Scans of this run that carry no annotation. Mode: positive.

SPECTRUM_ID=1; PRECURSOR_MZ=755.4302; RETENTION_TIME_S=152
ProductMz;abundance (%)
157.059;4
167.086;4
183.150;4
184.110;9
212.105;59
213.104;19
226.122;7
229.157;100
230.162;5
231.158;6
264.123;4
309.145;7
316.155;8
317.160;5
343.205;7
344.196;3
354.169;3
413.207;4
414.156;4
423.225;4
440.253;59
441.248;13
472.244;5
492.336;3
511.231;4
527.250;13
528.254;5
553.342;4
$$$$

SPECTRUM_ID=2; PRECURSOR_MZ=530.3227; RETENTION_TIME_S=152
ProductMz;abundance (%)
70.068;8
120.085;18
127.084;6
133.067;4
151.125;4
155.082;31
173.092;5
180.109;4
188.081;6
218.142;5
229.155;100
245.127;7
268.153;4
274.162;6
284.110;12
286.179;6
302.159;6
334.201;4
336.699;4
337.222;4
343.198;4
372.208;4
376.224;6
383.234;28
393.196;4
401.194;4
423.217;5
494.289;5
$$$$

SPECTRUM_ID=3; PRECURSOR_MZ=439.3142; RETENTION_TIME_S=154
ProductMz;abundance (%)
70.066;9
86.098;10
98.061;5
116.071;2
126.056;3
183.152;51
184.154;4
195.115;4
211.146;36
212.149;3
229.157;100
230.161;12
326.210;68
327.215;12
$$$$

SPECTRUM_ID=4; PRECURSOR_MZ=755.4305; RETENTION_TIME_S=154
ProductMz;abundance (%)
70.067;3
86.097;4
167.084;11
184.109;14
185.112;3
195.082;3
203.070;6
212.105;56
213.107;7
229.158;100
230.160;8
309.151;10
316.153;9
325.186;3
326.178;3
327.170;4
343.198;10
354.168;3
377.221;3
385.211;3
413.206;10
422.247;3
423.229;4
440.254;67
441.255;15
482.229;3
510.226;6
527.251;5
$$$$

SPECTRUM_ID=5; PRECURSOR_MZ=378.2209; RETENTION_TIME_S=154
ProductMz;abundance (%)
70.066;42
86.098;29
112.038;8
113.107;9
125.073;25
126.073;10
155.124;8
157.063;32
158.075;13
167.081;52
168.085;14
175.068;12
177.072;8
183.154;24
184.106;17
186.095;8
194.100;10
195.080;24
201.124;18
203.068;22
212.105;36
229.158;100
230.163;17
270.142;12
309.144;28
310.152;8
316.161;11
344.178;8
$$$$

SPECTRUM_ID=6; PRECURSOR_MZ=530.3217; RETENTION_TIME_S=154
ProductMz;abundance (%)
63.924;6
70.069;7
71.075;4
120.081;6
127.090;11
136.076;4
155.084;21
170.057;4
183.152;11
217.135;16
229.156;100
230.163;5
241.237;4
245.136;14
250.118;4
263.141;7
270.136;4
284.137;7
285.145;3
286.183;10
291.096;4
294.684;4
302.151;9
303.159;6
315.142;5
383.229;11
418.392;4
465.006;4
$$$$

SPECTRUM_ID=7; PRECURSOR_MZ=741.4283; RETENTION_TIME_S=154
ProductMz;abundance (%)
70.068;14
120.081;9
155.083;36
165.066;14
183.153;14
188.140;11
213.093;10
217.133;20
224.138;9
229.149;9
230.117;100
231.119;12
240.172;11
245.133;17
252.137;20
284.145;11
285.205;16
337.226;67
338.218;16
347.212;10
365.223;24
484.292;32
485.296;17
497.274;14
512.288;63
513.292;13
576.310;9
594.330;22
$$$$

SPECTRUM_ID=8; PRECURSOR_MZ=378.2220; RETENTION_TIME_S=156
ProductMz;abundance (%)
70.066;39
86.097;57
87.057;14
115.054;17
125.073;23
131.081;10
149.071;20
150.055;13
157.063;56
167.083;67
175.077;25
181.137;11
184.111;17
195.081;25
201.133;13
203.072;38
212.104;100
213.097;13
229.161;67
230.156;13
255.102;15
263.136;13
267.139;17
270.154;12
281.144;12
300.117;17
309.149;41
316.153;16
$$$$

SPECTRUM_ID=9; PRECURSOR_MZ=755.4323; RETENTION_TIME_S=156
ProductMz;abundance (%)
167.081;8
183.154;2
184.110;10
195.080;5
203.069;5
212.104;57
213.108;4
229.157;100
230.159;13
267.134;2
309.147;6
316.154;9
325.187;2
326.179;3
343.204;6
397.133;3
413.206;6
423.225;5
440.252;71
441.257;11
442.253;2
482.231;5
510.218;3
511.221;4
527.247;4
528.241;3
553.338;4
$$$$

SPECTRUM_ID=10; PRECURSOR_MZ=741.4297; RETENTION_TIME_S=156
ProductMz;abundance (%)
120.085;10
155.084;43
165.066;10
183.151;32
184.154;14
188.147;15
217.133;30
230.116;100
231.117;18
244.128;10
245.136;10
252.138;29
268.179;13
284.146;10
285.196;13
302.149;11
337.229;38
358.215;14
365.218;25
366.217;14
387.245;9
399.203;11
440.260;13
484.293;56
485.295;15
512.291;87
513.280;23
594.323;13
$$$$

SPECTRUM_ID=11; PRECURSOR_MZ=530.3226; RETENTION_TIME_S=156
ProductMz;abundance (%)
70.064;4
86.094;3
120.080;6
127.087;7
130.047;2
155.083;23
183.150;4
201.139;3
204.100;3
217.133;7
229.158;100
230.156;14
233.100;5
238.119;3
245.122;6
252.138;4
284.139;3
286.184;7
302.149;5
318.177;3
348.139;3
360.213;3
369.237;2
382.185;3
383.229;9
399.200;3
417.219;3
509.208;2
$$$$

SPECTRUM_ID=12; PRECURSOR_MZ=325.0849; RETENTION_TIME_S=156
ProductMz;abundance (%)
88.024;7
103.051;8
118.026;8
119.067;7
128.054;13
137.007;14
146.031;47
147.030;34
152.051;7
160.044;7
167.119;8
172.043;55
173.038;9
175.086;7
179.144;7
180.066;7
188.135;11
190.035;100
191.031;13
194.100;8
196.023;7
213.121;13
215.117;7
219.146;9
260.104;7
282.075;8
308.150;8
310.112;9
$$$$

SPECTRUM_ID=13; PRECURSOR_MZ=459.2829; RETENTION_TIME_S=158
ProductMz;abundance (%)
70.067;19
86.094;2
98.061;8
120.077;2
126.053;10
140.997;3
153.143;3
159.060;2
166.087;4
167.125;4
169.134;32
170.137;4
195.115;8
197.129;33
198.129;6
201.124;7
245.143;2
263.141;100
264.142;17
268.122;2
297.140;3
308.128;2
328.146;2
334.061;2
360.194;92
361.197;26
364.221;3
365.231;2
$$$$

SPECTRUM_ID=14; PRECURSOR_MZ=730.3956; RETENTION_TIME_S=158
ProductMz;abundance (%)
129.105;7
147.117;8
148.115;4
167.081;3
217.136;23
218.135;4
226.156;9
227.144;3
243.081;4
244.168;100
245.164;7
257.095;2
312.135;3
340.133;21
341.145;4
391.228;4
440.300;2
459.206;5
487.197;3
488.283;20
489.295;4
$$$$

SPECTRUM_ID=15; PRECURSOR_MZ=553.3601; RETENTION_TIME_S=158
ProductMz;abundance (%)
86.097;3
141.103;3
167.111;3
183.147;16
195.109;7
200.141;22
201.125;10
207.153;3
211.149;4
213.090;4
228.135;5
229.158;67
230.159;5
232.079;3
239.131;4
244.132;5
260.104;4
302.152;7
309.151;4
319.133;3
326.210;100
327.204;8
343.209;5
344.188;10
369.201;3
391.234;4
439.198;7
440.277;3
$$$$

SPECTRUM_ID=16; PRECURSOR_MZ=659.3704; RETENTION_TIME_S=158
ProductMz;abundance (%)
70.068;8
120.078;9
141.105;12
155.092;7
169.099;35
197.131;8
199.107;31
211.146;9
217.138;11
218.138;7
224.157;7
227.102;58
228.105;7
229.121;24
230.112;8
244.125;11
245.126;18
316.168;11
324.233;9
326.207;12
328.169;7
344.185;100
345.191;15
374.165;16
436.124;7
491.247;14
492.267;9
561.276;9
$$$$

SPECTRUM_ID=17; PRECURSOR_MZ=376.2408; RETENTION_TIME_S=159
ProductMz;abundance (%)
84.081;5
86.095;9
112.092;7
120.085;46
121.085;5
122.062;7
129.104;6
132.105;7
170.073;5
180.109;10
181.094;6
183.153;10
187.078;6
210.080;8
211.079;7
212.043;5
213.103;5
217.132;7
229.155;100
230.160;12
245.133;5
253.131;7
260.053;8
263.137;7
267.131;6
289.109;7
308.206;7
309.147;6
$$$$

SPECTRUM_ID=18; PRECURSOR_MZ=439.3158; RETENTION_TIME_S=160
ProductMz;abundance (%)
70.067;8
86.098;14
98.061;4
116.072;8
183.152;100
184.154;8
211.148;80
212.149;9
229.157;19
230.160;3
255.172;2
324.233;3
326.208;13
$$$$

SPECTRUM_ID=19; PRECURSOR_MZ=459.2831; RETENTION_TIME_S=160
ProductMz;abundance (%)
70.067;16
98.061;5
110.077;2
126.055;2
128.056;3
166.088;2
167.117;3
168.126;2
169.136;37
170.139;4
183.150;2
195.117;8
197.132;26
213.125;5
217.134;4
233.119;2
251.140;3
263.141;100
264.146;11
323.016;2
354.219;2
360.193;76
361.195;8
362.196;2
364.219;5
393.178;2
417.284;2
$$$$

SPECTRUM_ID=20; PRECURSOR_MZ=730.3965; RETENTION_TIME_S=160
ProductMz;abundance (%)
70.066;3
129.104;4
147.115;12
167.081;4
217.136;18
218.141;3
226.157;11
244.169;100
245.166;13
312.139;2
340.136;22
360.194;2
391.236;4
459.206;3
487.209;4
488.285;11
489.292;3
$$$$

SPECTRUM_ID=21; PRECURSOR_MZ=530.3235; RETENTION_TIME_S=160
ProductMz;abundance (%)
70.068;4
120.083;13
127.089;19
155.083;44
183.154;3
217.136;13
223.146;2
229.158;100
230.162;12
241.166;2
245.132;5
269.153;2
270.140;5
284.137;5
286.177;23
287.175;3
302.151;4
337.221;3
371.215;2
383.230;15
384.231;8
393.223;2
394.217;4
$$$$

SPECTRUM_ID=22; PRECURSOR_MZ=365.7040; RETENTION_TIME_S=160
ProductMz;abundance (%)
70.068;9
95.054;11
110.084;9
120.086;18
130.102;20
147.039;8
147.114;31
160.044;9
167.081;77
169.136;10
170.057;8
183.150;7
185.165;10
189.177;8
209.139;10
217.135;23
218.147;7
226.155;13
227.163;15
229.147;9
235.089;7
244.167;100
246.132;7
247.113;9
265.145;8
282.107;10
305.126;7
343.894;11
$$$$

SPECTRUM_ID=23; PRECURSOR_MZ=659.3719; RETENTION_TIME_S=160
ProductMz;abundance (%)
102.057;3
120.084;12
141.101;21
169.098;38
199.108;11
211.088;4
214.118;3
217.136;8
227.105;50
228.105;5
229.125;19
245.126;10
247.130;9
298.153;4
309.199;3
316.167;14
344.185;100
345.194;15
401.181;4
413.219;4
439.295;7
461.261;5
491.258;13
492.253;6
513.200;4
515.281;4
588.302;5
641.347;3
$$$$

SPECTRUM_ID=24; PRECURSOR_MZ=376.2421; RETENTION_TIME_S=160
ProductMz;abundance (%)
72.088;10
95.091;7
103.058;10
120.084;39
121.092;9
128.020;8
130.105;8
162.050;10
168.068;8
171.073;9
175.072;12
177.111;9
182.082;12
183.150;10
193.142;10
208.117;7
222.081;10
229.159;100
230.165;11
234.132;8
237.175;8
240.139;10
245.123;7
246.146;8
248.076;8
263.147;9
307.111;8
314.098;7
$$$$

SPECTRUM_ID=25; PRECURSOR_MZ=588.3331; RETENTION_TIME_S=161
ProductMz;abundance (%)
147.078;14
183.146;42
199.109;43
211.158;17
214.127;13
217.136;30
218.141;18
227.109;44
228.109;22
229.126;56
235.153;21
244.172;18
245.127;25
246.129;19
247.133;41
256.172;12
263.139;16
286.179;29
311.134;14
344.187;100
345.199;17
346.195;15
357.164;12
360.202;20
377.180;13
378.156;16
491.250;20
521.740;14
$$$$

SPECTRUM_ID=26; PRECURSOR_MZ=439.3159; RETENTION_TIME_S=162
ProductMz;abundance (%)
70.067;8
86.097;13
98.061;6
116.072;9
126.059;2
183.152;100
184.152;11
211.146;90
212.151;10
229.157;24
255.166;3
324.230;6
326.209;13
$$$$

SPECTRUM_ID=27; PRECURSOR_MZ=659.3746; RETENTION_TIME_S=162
ProductMz;abundance (%)
120.082;7
141.104;14
142.104;2
169.100;22
170.101;4
183.116;3
199.111;23
217.137;9
227.104;43
228.103;3
229.122;14
245.127;9
247.129;6
298.155;9
316.170;12
326.174;7
344.184;100
345.187;14
346.185;4
392.190;3
413.218;4
491.249;10
492.255;4
$$$$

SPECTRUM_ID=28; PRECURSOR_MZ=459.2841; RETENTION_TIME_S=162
ProductMz;abundance (%)
70.062;4
116.074;4
126.054;6
149.055;3
167.110;6
169.136;49
170.132;3
187.087;4
195.107;4
197.129;26
199.113;3
202.083;3
215.136;4
229.156;4
245.133;4
250.148;3
251.139;5
263.141;81
264.143;17
309.079;3
318.206;3
348.190;4
349.143;3
360.192;100
361.194;14
362.196;4
364.222;6
385.781;4
$$$$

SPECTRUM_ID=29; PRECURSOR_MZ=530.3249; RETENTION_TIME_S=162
ProductMz;abundance (%)
70.066;8
116.074;2
120.083;5
127.088;12
128.091;3
155.082;34
156.085;3
165.068;3
183.151;4
211.140;3
215.084;3
217.136;22
229.156;100
230.160;17
241.177;2
245.131;15
246.132;2
252.138;7
269.145;5
274.160;3
284.142;3
286.175;22
287.183;7
302.153;7
337.227;3
383.230;29
384.233;5
393.220;3
$$$$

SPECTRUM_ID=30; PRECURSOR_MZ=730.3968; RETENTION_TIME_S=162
ProductMz;abundance (%)
71.069;9
84.081;16
106.049;12
129.104;9
147.112;11
167.092;9
173.096;9
217.136;36
226.153;25
243.078;18
244.170;100
245.125;13
246.171;14
254.085;11
269.041;11
308.128;9
312.131;12
340.132;40
383.232;10
391.232;24
460.203;11
486.708;11
488.282;47
489.289;14
507.684;14
575.345;9
621.250;15
728.408;14
$$$$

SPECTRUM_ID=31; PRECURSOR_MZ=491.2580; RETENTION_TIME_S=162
ProductMz;abundance (%)
70.066;14
98.061;19
104.051;19
116.074;45
120.083;28
132.054;9
151.093;9
173.110;12
181.097;32
201.106;80
217.135;97
218.142;20
227.115;19
229.098;41
234.122;17
245.130;95
246.132;11
263.140;71
264.146;10
284.188;11
328.163;21
358.158;20
360.189;26
374.189;11
376.167;100
377.172;33
378.161;11
394.180;12
$$$$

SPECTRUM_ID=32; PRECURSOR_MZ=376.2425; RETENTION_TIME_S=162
ProductMz;abundance (%)
70.068;10
84.087;10
93.071;16
103.051;9
120.082;22
123.057;12
128.121;9
129.090;8
139.081;8
171.131;10
181.132;10
184.143;9
185.052;7
210.077;7
223.146;11
229.157;100
230.154;7
234.132;7
244.186;7
247.163;8
263.149;12
264.149;7
269.072;8
270.129;8
279.149;9
296.185;8
297.118;7
307.110;9
$$$$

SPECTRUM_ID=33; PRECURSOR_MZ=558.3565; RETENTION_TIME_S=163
ProductMz;abundance (%)
126.056;4
128.070;2
167.123;3
169.061;2
171.151;4
185.142;2
195.109;3
199.143;3
201.124;4
211.146;3
229.152;5
230.167;2
247.113;2
252.123;5
263.140;77
264.150;11
265.146;3
277.130;2
326.201;3
344.186;2
353.679;3
360.194;100
361.201;18
362.199;3
364.221;2
391.196;2
$$$$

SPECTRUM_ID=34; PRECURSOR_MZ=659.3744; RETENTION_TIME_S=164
ProductMz;abundance (%)
70.067;3
120.083;6
141.104;21
169.099;28
170.101;2
199.110;19
217.134;14
227.105;50
228.108;4
229.120;19
245.125;11
247.130;11
270.159;2
298.154;7
316.168;10
317.173;2
326.170;5
344.184;100
345.187;20
346.185;3
374.169;4
413.223;7
491.252;11
492.245;2
514.258;2
588.297;3
$$$$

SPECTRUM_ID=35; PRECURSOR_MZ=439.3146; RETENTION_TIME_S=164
ProductMz;abundance (%)
70.066;6
86.096;12
98.061;3
116.072;10
167.161;3
183.151;100
184.154;11
211.146;83
212.145;9
229.158;32
230.159;4
324.233;7
326.208;18
327.210;3
$$$$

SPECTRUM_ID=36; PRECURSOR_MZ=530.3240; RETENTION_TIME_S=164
ProductMz;abundance (%)
70.067;6
120.084;5
127.088;12
155.083;21
156.089;4
173.088;3
184.161;4
217.136;14
218.142;3
229.157;100
230.156;12
240.169;2
245.127;6
270.137;2
284.147;5
286.178;15
287.185;4
302.154;8
303.150;2
337.224;3
371.207;3
376.219;4
383.229;22
384.242;2
393.214;4
$$$$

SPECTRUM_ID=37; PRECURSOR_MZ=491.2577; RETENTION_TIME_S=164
ProductMz;abundance (%)
70.066;11
104.055;19
116.073;29
120.083;36
125.073;7
136.083;5
138.031;5
163.086;5
173.109;5
181.098;25
189.141;5
201.106;46
202.108;12
213.070;5
217.134;100
218.139;25
229.102;43
235.060;5
245.129;41
246.136;8
263.140;33
264.147;12
328.167;10
358.158;6
360.190;10
376.172;65
377.172;13
378.176;9
$$$$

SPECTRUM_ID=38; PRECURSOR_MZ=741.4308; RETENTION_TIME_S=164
ProductMz;abundance (%)
120.084;8
155.081;35
156.088;7
183.149;48
213.091;9
217.136;28
230.115;99
231.116;14
245.129;13
252.139;18
302.154;11
337.230;37
338.227;12
365.217;44
366.217;7
371.203;8
372.207;8
399.209;8
467.263;11
468.269;7
484.294;58
485.293;10
497.275;7
498.269;8
512.287;100
513.294;22
594.316;14
595.319;9
$$$$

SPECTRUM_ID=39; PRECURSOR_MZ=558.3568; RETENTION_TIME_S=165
ProductMz;abundance (%)
70.069;6
86.097;3
171.152;9
195.112;5
199.148;4
263.142;80
264.142;9
360.192;100
361.196;12
362.196;3
$$$$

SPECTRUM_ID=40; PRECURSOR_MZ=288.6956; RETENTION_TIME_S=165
ProductMz;abundance (%)
68.050;6
70.067;15
72.083;5
86.103;6
102.096;5
110.074;64
111.082;6
116.076;16
121.064;5
146.090;7
149.110;5
155.099;7
156.101;6
178.138;100
189.098;6
192.133;7
194.135;8
202.129;7
220.138;8
221.161;11
223.161;50
224.107;9
224.158;6
228.105;6
234.127;5
235.118;6
251.151;18
286.178;8
$$$$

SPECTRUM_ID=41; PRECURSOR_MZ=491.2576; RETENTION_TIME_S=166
ProductMz;abundance (%)
70.068;36
104.055;34
116.072;36
120.082;37
148.083;7
181.097;25
185.109;8
201.105;82
211.153;8
217.134;100
218.143;8
229.104;41
230.103;13
245.130;78
263.138;40
297.689;7
307.155;8
313.127;8
328.163;31
330.165;7
358.162;10
360.194;30
361.198;10
376.169;80
377.167;15
378.158;10
405.699;7
423.216;10
$$$$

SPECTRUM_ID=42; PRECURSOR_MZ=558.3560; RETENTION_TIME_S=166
ProductMz;abundance (%)
70.066;3
126.056;2
155.084;4
166.085;3
167.116;4
171.151;5
183.150;2
195.114;8
199.144;2
229.155;2
263.141;71
264.142;12
360.193;100
361.198;14
$$$$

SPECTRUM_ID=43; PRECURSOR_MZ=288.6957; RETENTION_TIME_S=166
ProductMz;abundance (%)
71.066;12
84.046;10
110.073;76
110.123;10
111.076;13
116.072;28
120.084;11
123.053;12
144.101;9
152.129;12
155.087;11
168.176;7
175.064;8
176.111;15
178.135;96
179.135;10
181.103;11
191.083;13
202.101;9
205.048;7
206.135;7
223.159;100
224.154;12
225.159;8
232.157;8
251.156;21
252.158;8
273.091;9
$$$$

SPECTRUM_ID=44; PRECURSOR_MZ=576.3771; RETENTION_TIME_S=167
ProductMz;abundance (%)
110.072;36
120.077;13
138.068;9
178.136;31
179.135;9
183.155;47
206.126;11
211.144;100
212.150;25
223.156;67
224.156;32
228.115;8
229.155;50
236.140;9
238.128;8
251.153;88
252.154;9
313.172;13
324.230;13
325.226;12
326.210;49
327.213;13
328.215;8
348.202;9
433.294;14
454.292;8
481.267;9
486.750;10
$$$$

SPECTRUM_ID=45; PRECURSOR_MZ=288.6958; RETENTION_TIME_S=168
ProductMz;abundance (%)
68.050;7
70.063;6
95.060;21
110.073;100
111.075;14
122.076;8
125.073;9
130.062;8
139.066;8
155.060;7
173.079;9
178.136;75
188.082;8
192.956;7
193.139;7
194.121;7
202.110;13
205.139;6
221.132;10
223.155;88
224.163;6
227.137;8
229.078;7
234.132;10
245.151;7
251.152;18
252.156;11
286.128;7
$$$$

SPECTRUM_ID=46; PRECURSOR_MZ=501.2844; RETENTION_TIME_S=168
ProductMz;abundance (%)
70.063;11
116.033;9
119.046;9
120.082;19
127.084;17
155.084;15
183.149;48
204.136;8
213.088;12
217.130;35
223.146;10
229.092;16
230.113;100
233.131;16
236.126;8
240.178;13
252.141;21
257.039;10
258.134;13
261.123;17
277.161;8
284.134;22
301.193;11
302.138;11
329.185;14
337.220;27
340.181;8
366.194;11
$$$$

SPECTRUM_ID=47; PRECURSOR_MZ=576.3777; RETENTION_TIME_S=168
ProductMz;abundance (%)
110.072;32
121.085;7
138.068;6
147.116;6
178.137;20
183.152;31
185.151;7
203.063;8
206.126;6
211.145;82
217.141;6
223.157;100
229.151;15
235.106;8
251.151;51
252.154;7
259.098;6
279.149;6
324.231;7
326.116;8
326.211;50
368.221;8
430.300;8
433.283;8
441.223;6
461.282;14
503.284;7
516.033;8
$$$$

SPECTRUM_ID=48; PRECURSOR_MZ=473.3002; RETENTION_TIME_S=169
ProductMz;abundance (%)
70.071;9
115.088;9
120.084;8
133.110;7
152.137;6
171.114;6
183.154;7
205.075;6
217.138;41
221.132;8
226.155;9
227.067;7
229.156;100
230.156;20
245.133;29
246.132;8
247.048;21
247.164;6
248.055;11
249.060;8
263.141;11
265.165;7
271.104;6
272.207;8
330.122;6
357.199;9
361.170;9
392.192;9
$$$$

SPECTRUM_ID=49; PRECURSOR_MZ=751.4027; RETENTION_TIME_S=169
ProductMz;abundance (%)
136.077;15
166.086;31
169.137;48
181.103;19
197.128;40
203.102;9
229.153;22
233.132;47
234.132;19
241.173;9
244.142;10
261.125;59
262.127;23
263.141;100
326.175;49
327.190;14
357.121;12
360.195;52
361.198;17
374.177;18
392.205;11
421.206;12
461.237;16
471.214;12
489.232;81
490.235;24
588.310;11
693.352;10
$$$$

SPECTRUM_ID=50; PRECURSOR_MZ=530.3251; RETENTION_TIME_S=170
ProductMz;abundance (%)
70.067;3
120.084;4
127.089;13
155.083;25
156.086;3
217.136;4
229.157;100
230.159;12
245.131;4
274.154;2
284.143;7
286.179;5
302.152;3
383.231;6
399.201;2
$$$$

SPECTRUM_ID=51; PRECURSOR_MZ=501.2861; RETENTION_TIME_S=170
ProductMz;abundance (%)
70.067;12
120.084;8
136.074;13
155.086;24
183.098;8
183.151;25
184.082;12
204.144;20
213.090;28
217.135;12
229.103;16
230.115;100
231.120;9
233.129;27
240.173;12
245.129;19
252.137;14
261.124;31
301.199;12
302.163;7
318.145;9
329.190;12
337.224;40
338.235;9
365.220;15
387.204;8
399.198;9
476.252;10
$$$$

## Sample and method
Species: Pseudomonas aeruginosa
Instrument: microTOF LC
Preparation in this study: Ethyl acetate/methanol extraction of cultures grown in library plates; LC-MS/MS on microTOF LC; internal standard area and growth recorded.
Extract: ethyl acetate/methanol
Genotype: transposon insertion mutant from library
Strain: PA14
Dataset: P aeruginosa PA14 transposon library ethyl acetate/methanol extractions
